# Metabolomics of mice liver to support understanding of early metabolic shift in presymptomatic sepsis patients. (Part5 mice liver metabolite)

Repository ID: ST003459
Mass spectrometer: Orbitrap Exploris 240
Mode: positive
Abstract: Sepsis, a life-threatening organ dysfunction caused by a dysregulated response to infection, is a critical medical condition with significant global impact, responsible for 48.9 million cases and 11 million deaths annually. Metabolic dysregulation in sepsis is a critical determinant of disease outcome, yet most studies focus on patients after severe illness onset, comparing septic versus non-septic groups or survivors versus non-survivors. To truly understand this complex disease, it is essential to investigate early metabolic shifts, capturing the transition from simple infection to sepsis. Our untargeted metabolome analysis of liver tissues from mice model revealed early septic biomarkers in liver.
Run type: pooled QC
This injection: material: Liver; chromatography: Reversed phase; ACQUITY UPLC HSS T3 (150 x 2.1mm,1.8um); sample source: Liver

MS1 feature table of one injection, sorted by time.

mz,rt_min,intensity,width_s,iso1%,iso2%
215.164,8.09,1.7e5,4,-,-
173.117,8.09,1.3e5,6,-,-
254.211,8.10,4.1e5,3,-,-
153.091,8.10,1.4e5,45,-,-
127.112,8.10,1.2e5,3,-,-
230.248,8.11,7.3e5,3,-,-
214.253,8.11,4.1e5,4,-,-
217.122,8.11,3.3e5,6,-,-
225.185,8.11,1.4e5,47,-,-
283.188,8.12,3.1e5,3,-,-
225.128,8.12,2.3e5,3,-,-
175.148,8.12,1.2e5,3,-,-
189.112,8.13,7.3e5,3,-,-
129.055,8.13,7.2e5,3,-,-
253.180,8.13,4.3e5,6,-,-
331.217,8.13,4.3e5,3,-,-
143.070,8.13,3.8e5,3,-,-
111.044,8.13,3.1e5,3,-,-
115.075,8.13,1.2e5,7,-,-
249.146,8.14,8.2e5,3,-,-
706.328,8.14,4.7e5,3,-,-
135.117,8.14,4.0e5,4,-,-
177.127,8.14,3.7e5,4,-,-
200.237,8.14,3.3e5,3,-,-
253.141,8.14,3.0e5,4,-,-
87.077,8.14,2.4e5,43,-,-
149.132,8.14,2.4e5,5,-,-
226.217,8.14,1.9e5,3,-,-
267.925,8.14,1.4e5,46,-,-
197.190,8.14,1.3e5,8,-,-
85.065,8.14,1.3e5,20,-,-
278.209,8.16,1.3e6,3,15,-
221.117,8.16,1.3e6,3,-,-
290.269,8.16,1.1e6,3,-,-
277.180,8.16,9.5e5,3,-,-
310.235,8.16,8.2e5,3,-,-
135.080,8.16,4.7e5,3,-,-
294.206,8.16,3.9e5,2,-,-
149.060,8.16,3.2e5,3,-,-
153.127,8.16,3.0e5,4,-,-
149.096,8.16,2.9e5,3,-,-
219.174,8.16,2.8e5,5,-,-
239.200,8.16,1.9e5,8,-,-
221.190,8.16,1.6e5,5,-,-
253.216,8.17,1.2e5,5,-,-
387.193,8.18,3.3e5,3,-,-
385.136,8.18,2.8e5,133,-,-
182.009,8.18,2.0e5,4,-,-
252.172,8.21,2.6e5,3,-,-
363.099,8.21,2.2e5,5,-,-
311.128,8.22,5.3e5,3,-,-
223.075,8.22,3.8e5,3,-,-
356.185,8.22,2.6e5,5,-,-
327.216,8.22,2.0e5,3,-,-
230.248,8.23,5.3e5,3,-,-
217.162,8.23,2.0e5,8,-,-
247.227,8.23,1.3e5,10,-,-
444.807,8.23,1.2e5,5,-,-
177.055,8.24,6.8e5,3,-,-
689.427,8.24,4.6e5,3,-,-
163.039,8.24,4.4e5,5,-,-
251.127,8.24,4.4e5,3,-,-
129.127,8.24,3.3e5,3,-,-
711.440,8.24,2.6e5,7,-,-
217.143,8.24,2.6e5,4,-,-
237.079,8.24,2.5e5,3,-,-
239.162,8.25,8.7e5,4,-,-
263.081,8.25,5.9e5,4,-,-
782.568,8.25,1.7e5,3,-,-
111.117,8.27,9.2e5,5,-,-
229.143,8.27,7.8e5,3,-,-
304.300,8.27,7.8e5,3,-,-
580.365,8.27,4.1e5,3,-,-
342.170,8.27,2.3e5,3,-,-
173.078,8.27,2.0e5,47,-,-
343.209,8.27,1.9e5,3,-,-
296.220,8.27,1.5e5,3,-,-
113.096,8.27,1.3e5,10,-,-
200.173,8.27,1.3e5,17,-,-
491.309,8.28,1.4e6,3,57,-
315.093,8.28,1.1e6,3,-,-
337.075,8.28,9.6e5,3,-,-
332.120,8.28,6.1e5,3,-,-
225.060,8.28,5.9e5,3,-,-
298.082,8.28,5.5e5,3,-,-
430.888,8.28,5.4e5,3,-,-
432.885,8.28,4.5e5,3,-,-
299.079,8.28,3.7e5,3,-,-
452.870,8.28,2.7e5,3,-,-
195.102,8.28,1.5e5,3,-,-
102.128,8.28,1.2e5,46,-,-
469.296,8.29,1.0e6,3,55,-
299.062,8.29,7.1e5,3,-,-
224.062,8.29,7.1e5,3,-,-
288.253,8.29,5.6e5,3,-,-
788.479,8.29,4.7e5,3,-,-
425.270,8.29,4.1e5,3,-,-
832.506,8.29,4.0e5,3,45,-
428.891,8.29,2.6e5,3,-,-
268.227,8.30,7.0e5,5,-,-
700.427,8.30,5.6e5,3,-,-
656.401,8.30,4.0e5,3,-,-
243.195,8.30,2.1e5,8,-,-
568.347,8.30,2.0e5,3,-,-
290.209,8.30,2.0e5,5,-,-
116.071,8.30,1.2e5,30,-,-
207.174,8.30,1.2e5,5,-,-
325.201,8.32,5.8e5,4,-,-
689.427,8.32,5.4e5,3,74,-
185.154,8.32,4.2e5,3,-,-
167.143,8.32,3.4e5,3,-,-
711.942,8.32,2.2e5,3,-,-
149.132,8.32,1.9e5,3,-,-
667.414,8.33,1.0e6,4,75,-
337.271,8.33,3.6e5,11,-,-
267.157,8.33,2.5e5,3,-,-
279.195,8.33,2.5e5,3,-,-
723.935,8.33,2.3e5,3,-,-
567.364,8.33,1.8e5,3,-,-
121.101,8.33,1.5e5,10,-,-
249.183,8.34,9.8e5,3,-,-
191.179,8.34,9.0e5,3,16,-
209.190,8.34,8.9e5,3,-,-
135.117,8.34,4.2e5,3,-,-
153.127,8.34,3.0e5,4,-,-
97.065,8.34,1.5e5,36,-,-
181.122,8.34,1.2e5,30,-,-
310.201,8.35,6.7e5,3,-,-
964.584,8.35,3.2e5,3,-,-
307.248,8.35,2.7e5,6,-,-
263.889,8.35,1.3e5,30,-,-
294.206,8.36,1.2e6,3,-,-
920.557,8.36,5.0e5,3,-,-
221.117,8.36,4.8e5,3,-,-
272.258,8.36,4.3e5,4,-,-
277.180,8.36,2.8e5,5,-,-
237.185,8.36,2.7e5,8,-,-
685.436,8.36,1.6e5,48,-,-
725.521,8.36,1.3e5,10,-,-
129.052,8.36,1.2e5,28,-,-
832.506,8.38,1.2e6,3,45,-
876.532,8.38,8.5e5,3,52,-
403.256,8.38,7.9e5,3,34,-
175.096,8.38,7.9e5,3,-,-
101.023,8.38,5.3e5,3,-,-
211.169,8.38,4.6e5,10,-,-
119.034,8.38,4.3e5,3,-,-
460.781,8.38,2.7e5,9,-,-
253.141,8.38,2.6e5,3,-,-
416.756,8.38,2.5e5,3,-,-
115.039,8.38,2.3e5,5,-,-
157.086,8.38,2.0e5,3,-,-
385.638,8.38,1.3e5,36,-,-
436.269,8.39,3.7e5,3,-,-
269.173,8.39,2.8e5,3,-,-
189.073,8.40,1.4e6,77,-,-
568.348,8.40,1.3e6,3,30,-
524.322,8.40,9.9e5,3,35,-
480.296,8.40,6.3e5,3,31,-
297.204,8.40,5.7e5,62,-,-
194.116,8.40,2.0e5,59,-,-
193.159,8.40,1.2e5,22,-,-
367.257,8.41,4.1e5,3,-,-
330.227,8.43,2.9e5,3,-,-
86.060,8.43,2.7e5,4,-,-
296.222,8.43,2.3e5,3,-,-
415.212,8.43,1.4e5,4,-,-
183.102,8.44,5.3e5,4,-,-
256.191,8.44,4.7e5,3,-,-
698.264,8.44,2.7e5,58,-,-
165.091,8.44,2.5e5,4,-,-
135.080,8.44,2.5e5,5,-,-
104.071,8.44,1.2e5,3,-,-
310.201,8.45,8.3e5,3,-,-
368.301,8.45,4.1e5,3,-,-
205.159,8.45,3.8e5,3,-,-
265.180,8.45,2.4e5,4,-,-
315.157,8.45,1.8e5,3,-,-
198.185,8.46,3.6e5,4,-,-
248.900,8.46,1.2e5,24,-,-
301.248,8.47,6.7e5,3,-,-
289.194,8.47,3.1e5,3,-,-
197.081,8.47,2.5e5,4,-,-
291.195,8.48,1.0e6,4,19,-
331.188,8.48,8.2e5,4,19,-
165.055,8.48,3.7e5,4,-,-
253.143,8.48,2.9e5,5,-,-
181.159,8.48,1.5e5,11,-,-
365.278,8.50,8.5e5,3,-,-
240.232,8.50,4.6e5,3,-,-
186.185,8.51,3.7e5,3,-,-
293.175,8.51,1.5e5,5,-,-
280.248,8.52,7.6e5,3,-,-
263.222,8.52,4.7e5,4,-,-
279.195,8.52,1.2e5,3,-,-
221.117,8.53,1.2e6,4,16,-
238.144,8.53,5.5e5,3,-,-
294.206,8.53,4.1e5,4,-,-
320.243,8.53,3.6e5,6,-,-
315.135,8.53,3.3e5,4,-,-
175.112,8.53,1.4e5,3,-,-
295.226,8.53,1.2e5,28,-,-
230.211,8.54,3.3e5,5,-,-
313.237,8.54,1.6e5,5,-,-
169.086,8.54,1.4e5,69,-,-
183.078,8.54,1.3e5,37,-,-
327.253,8.54,1.2e5,6,-,-
367.246,8.55,1.7e5,4,-,-
253.214,8.56,2.4e5,7,-,-
594.396,8.56,2.1e5,3,-,-
298.877,8.57,1.2e5,33,-,-
235.169,8.62,1.1e6,4,15,-
256.300,8.62,8.3e5,4,17,-
241.216,8.62,1.7e5,35,-,-
213.185,8.63,1.4e5,47,-,-
247.167,8.65,2.0e5,3,-,-
207.174,8.65,1.5e5,22,-,-
683.294,8.66,1.7e5,55,-,-
255.123,8.66,1.5e5,3,-,-
337.246,8.66,1.2e5,5,-,-
267.157,8.67,7.7e5,4,-,-
189.112,8.67,7.0e5,3,-,-
129.055,8.67,6.3e5,4,-,-
87.044,8.67,5.4e5,4,-,-
101.060,8.67,3.2e5,5,-,-
281.138,8.67,1.5e5,5,-,-
759.574,8.67,1.3e5,20,-,-
437.194,8.68,1.4e5,5,-,-
332.279,8.69,5.4e5,3,-,-
279.232,8.69,5.2e5,3,-,-
297.242,8.69,4.7e5,4,-,-
337.235,8.69,4.0e5,3,-,-
315.253,8.69,3.5e5,3,-,-
382.295,8.70,4.5e5,3,-,-
181.159,8.70,2.1e5,3,-,-
315.264,8.72,7.8e5,7,15,-
682.290,8.72,5.0e5,60,-,-
186.185,8.74,2.2e5,3,-,-
219.174,8.75,3.4e5,8,-,-
288.253,8.75,2.3e5,4,-,-
212.201,8.76,5.1e5,5,-,-
279.204,8.76,3.5e5,3,-,-
163.075,8.76,3.5e5,5,-,-
155.047,8.76,1.8e5,7,-,-
161.096,8.77,5.1e5,5,-,-
98.984,8.77,3.5e5,3,-,-
211.109,8.77,3.4e5,6,-,-
177.127,8.77,3.0e5,6,-,-
332.292,8.77,2.0e5,4,-,-
159.117,8.77,1.7e5,5,-,-
193.122,8.77,1.6e5,4,-,-
271.227,8.78,1.6e5,5,-,-
678.338,8.79,1.7e5,14,-,-
177.993,8.79,1.5e5,59,-,-
451.276,8.80,9.8e5,4,27,-
474.354,8.80,4.2e5,4,-,-
457.358,8.80,3.9e5,3,-,-
603.214,8.80,2.2e5,3,-,-
269.211,8.80,1.8e5,9,-,-
431.320,8.80,1.7e5,3,-,-
520.333,8.80,1.5e5,13,-,-
215.093,8.80,1.3e5,37,-,-
467.239,8.81,1.3e6,4,22,-
213.148,8.81,9.7e5,4,-,-
376.293,8.81,9.7e5,4,-,-
863.585,8.81,8.2e5,3,50,-
91.738,8.81,8.0e5,3,-,-
879.551,8.81,7.6e5,3,55,-
581.232,8.81,6.2e5,4,24,-
93.628,8.81,6.0e5,3,-,-
203.086,8.81,5.5e5,5,-,-
657.428,8.81,5.4e5,3,-,-
93.853,8.81,5.1e5,3,-,-
413.320,8.81,5.1e5,3,-,-
94.180,8.81,4.7e5,3,-,-
868.655,8.81,4.7e5,3,58,-
412.336,8.81,4.3e5,3,-,-
513.245,8.81,3.9e5,4,-,-
91.849,8.81,3.9e5,3,-,-
497.272,8.81,3.1e5,3,-,-
394.303,8.81,3.1e5,3,-,-
107.588,8.81,2.9e5,3,-,-
613.170,8.81,2.7e5,4,-,-
485.811,8.81,2.6e5,49,-,-
179.064,8.81,2.5e5,11,-,-
130.963,8.81,2.0e5,18,-,-
635.152,8.81,1.9e5,4,-,-
283.175,8.81,1.7e5,68,-,-
123.092,8.81,1.5e5,65,-,-
244.191,8.81,1.4e5,7,-,-
682.491,8.81,1.4e5,14,-,-
425.363,8.81,1.3e5,40,-,-
444.362,8.82,9.8e5,4,31,-
316.321,8.82,5.8e5,4,-,-
267.172,8.82,5.0e5,4,-,-
503.290,8.82,3.1e5,4,-,-
271.238,8.82,3.0e5,3,-,-
758.570,8.82,2.9e5,28,-,-
427.327,8.82,2.0e5,3,-,-
535.334,8.82,1.8e5,7,-,-
322.952,8.82,1.6e5,38,-,-
127.956,8.82,1.6e5,48,-,-
131.961,8.82,1.5e5,10,-,-
782.569,8.82,1.5e5,20,-,-
130.086,8.82,1.2e5,40,-,-
783.553,8.84,1.2e6,3,-,-
349.259,8.84,6.3e5,4,-,-
778.597,8.84,5.4e5,3,-,-
333.300,8.84,1.6e5,68,-,-
397.343,8.84,1.5e5,7,-,-
149.961,8.84,1.4e5,12,-,-
257.211,8.85,1.3e6,4,15,-
366.285,8.85,8.6e5,3,-,-
186.149,8.85,1.5e5,70,-,-
299.258,8.85,1.4e5,14,-,-
310.310,8.86,1.3e6,12,22,-
387.214,8.86,7.1e5,3,-,-
248.258,8.86,4.5e5,3,-,-
351.099,8.86,3.6e5,3,-,-
380.301,8.86,3.6e5,3,-,-
310.201,8.86,3.2e5,3,-,-
239.070,8.86,2.8e5,3,-,-
553.408,8.86,2.3e5,25,-,-
277.237,8.86,1.3e5,3,-,-
344.186,8.87,2.4e5,3,-,-
181.050,8.87,2.0e5,3,-,-
308.900,8.87,1.8e5,80,-,-
191.179,8.87,1.4e5,22,-,-
211.169,8.87,1.2e5,13,-,-
265.216,8.88,5.5e5,3,-,-
195.102,8.88,5.2e5,3,-,-
223.096,8.88,4.1e5,3,-,-
177.091,8.88,2.0e5,3,-,-
681.996,8.88,1.2e5,20,-,-
266.209,8.89,1.1e6,3,-,-
269.247,8.89,5.3e5,4,18,-
332.293,8.89,3.0e5,9,-,-
88.112,8.89,1.2e5,14,-,-
309.119,8.90,2.9e5,3,-,-
251.128,8.91,2.0e5,3,-,-
445.276,8.91,1.9e5,3,-,-
374.327,8.91,1.5e5,3,-,-
250.178,8.91,1.4e5,11,-,-
383.204,8.92,7.3e5,3,19,-
143.070,8.92,2.6e5,4,-,-
378.249,8.92,2.5e5,3,-,-
231.159,8.92,1.4e5,24,-,-
209.154,8.92,1.3e5,14,-,-
129.055,8.93,7.1e5,3,-,-
203.128,8.93,4.3e5,4,-,-
281.173,8.93,4.0e5,3,-,-
239.163,8.93,1.3e5,12,-,-
222.183,8.95,1.3e6,3,-,-
223.064,8.95,1.1e6,3,-,-
167.055,8.95,7.8e5,3,-,-
371.101,8.95,6.2e5,3,-,-
298.082,8.95,5.3e5,3,-,-
299.062,8.95,3.8e5,3,-,-
299.079,8.95,3.6e5,3,-,-
149.045,8.95,2.9e5,3,-,-
411.094,8.95,2.8e5,3,-,-
181.071,8.95,2.3e5,3,-,-
385.638,8.96,1.2e5,11,-,-
659.481,8.97,2.1e5,22,-,-
330.210,8.97,1.9e5,5,-,-
251.186,8.97,1.6e5,14,-,-
102.091,8.97,1.3e5,12,-,-
278.888,8.97,1.2e5,11,-,-
181.050,8.98,4.8e5,3,-,-
317.115,8.98,4.6e5,3,-,-
698.263,8.98,2.6e5,13,-,-
194.116,8.98,1.7e5,13,-,-
207.174,8.98,1.6e5,18,-,-
100.112,8.98,1.4e5,63,-,-
251.070,8.98,1.3e5,22,-,-
121.028,8.98,1.3e5,3,-,-
378.813,8.98,1.2e5,9,-,-
233.211,8.99,4.7e5,4,-,-
332.331,8.99,3.3e5,4,-,-
359.290,8.99,3.0e5,4,-,-
683.294,8.99,1.6e5,13,-,-
111.044,9.00,1.9e5,9,-,-
277.237,9.01,2.9e5,3,-,-
217.143,9.01,2.6e5,11,-,-
399.235,9.02,6.2e5,4,19,-
359.243,9.02,3.2e5,4,-,-
450.825,9.03,1.6e5,22,-,-
271.227,9.04,1.3e6,5,19,-
285.242,9.04,8.3e5,5,-,-
253.216,9.04,1.6e5,14,-,-
637.468,9.04,1.6e5,3,-,-
90.091,9.04,1.2e5,24,-,-
275.222,9.05,7.4e5,4,-,-
415.247,9.05,2.7e5,6,-,-
173.078,9.05,1.5e5,23,-,-
659.983,9.05,1.4e5,15,-,-
233.190,9.07,1.2e6,3,12,-
292.284,9.07,7.3e5,3,-,-
275.258,9.07,6.7e5,4,-,-
355.215,9.07,3.9e5,3,-,-
